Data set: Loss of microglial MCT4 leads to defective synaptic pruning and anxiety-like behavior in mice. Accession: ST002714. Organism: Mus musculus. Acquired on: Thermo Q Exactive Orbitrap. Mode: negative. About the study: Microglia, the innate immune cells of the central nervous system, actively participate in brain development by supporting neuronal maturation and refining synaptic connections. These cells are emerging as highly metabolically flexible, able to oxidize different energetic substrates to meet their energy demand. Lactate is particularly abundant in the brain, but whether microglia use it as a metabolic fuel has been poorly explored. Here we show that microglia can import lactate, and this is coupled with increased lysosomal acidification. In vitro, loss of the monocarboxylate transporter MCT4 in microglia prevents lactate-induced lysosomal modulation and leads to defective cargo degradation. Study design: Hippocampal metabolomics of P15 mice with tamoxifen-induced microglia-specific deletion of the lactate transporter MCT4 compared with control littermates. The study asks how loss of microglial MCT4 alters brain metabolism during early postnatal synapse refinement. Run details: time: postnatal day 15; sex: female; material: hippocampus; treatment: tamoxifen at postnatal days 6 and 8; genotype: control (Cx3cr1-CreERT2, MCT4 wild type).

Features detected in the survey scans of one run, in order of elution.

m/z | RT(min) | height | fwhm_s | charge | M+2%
359.119 | 1.98 | 8.8e3 | 7 | - | -
503.162 | 1.98 | 7.9e3 | 16 | - | -
381.195 | 1.98 | 7.6e3 | 21 | - | -
355.089 | 1.98 | 7.2e3 | 10 | - | -
253.217 | 1.98 | 6.2e3 | 12 | - | -
347.094 | 1.98 | 6.0e3 | 8 | - | -
456.271 | 1.98 | 5.2e3 | 29 | - | -
116.933 | 1.98 | 5.0e3 | 6 | - | -
216.853 | 1.98 | 4.6e3 | 4 | - | -
439.182 | 1.98 | 4.5e3 | 4 | - | -
481.300 | 1.98 | 4.5e3 | 4 | - | -
787.532 | 1.98 | 4.4e3 | 6 | - | -
355.107 | 1.98 | 4.3e3 | 7 | - | -
490.148 | 1.98 | 4.2e3 | 9 | - | -
359.262 | 1.98 | 4.1e3 | 7 | - | -
842.589 | 1.98 | 3.9e3 | 7 | - | -
580.360 | 1.98 | 3.7e3 | 5 | - | -
840.574 | 1.98 | 3.6e3 | 5 | - | -
425.129 | 1.98 | 3.1e3 | 4 | - | -
812.543 | 1.98 | 3.0e3 | 4 | - | -
136.890 | 1.99 | 8.0e4 | 8 | - | -
323.222 | 1.99 | 7.5e4 | 4 | 1 | -
411.169 | 1.99 | 4.9e4 | 19 | 1 | -
371.138 | 1.99 | 2.7e4 | 11 | 1 | -
135.893 | 1.99 | 2.6e4 | 8 | - | -
383.174 | 1.99 | 2.5e4 | 12 | 1 | -
446.170 | 1.99 | 2.1e4 | 11 | 1 | -
299.186 | 1.99 | 8.8e3 | 2 | - | -
161.912 | 1.99 | 6.0e3 | 9 | - | -
133.990 | 1.99 | 5.7e3 | 4 | - | -
790.596 | 1.99 | 5.6e3 | 11 | - | -
826.559 | 1.99 | 4.7e3 | 7 | - | -
417.267 | 1.99 | 4.6e3 | 12 | - | -
750.530 | 1.99 | 4.0e3 | 6 | - | -
896.492 | 1.99 | 3.6e3 | 4 | - | -
299.114 | 1.99 | 3.0e3 | 4 | - | -
405.267 | 2.00 | 7.4e4 | 2 | - | -
443.195 | 2.00 | 2.6e4 | 11 | 1 | -
776.544 | 2.00 | 1.8e4 | 11 | 1 | -
788.544 | 2.00 | 1.5e4 | 7 | 1 | -
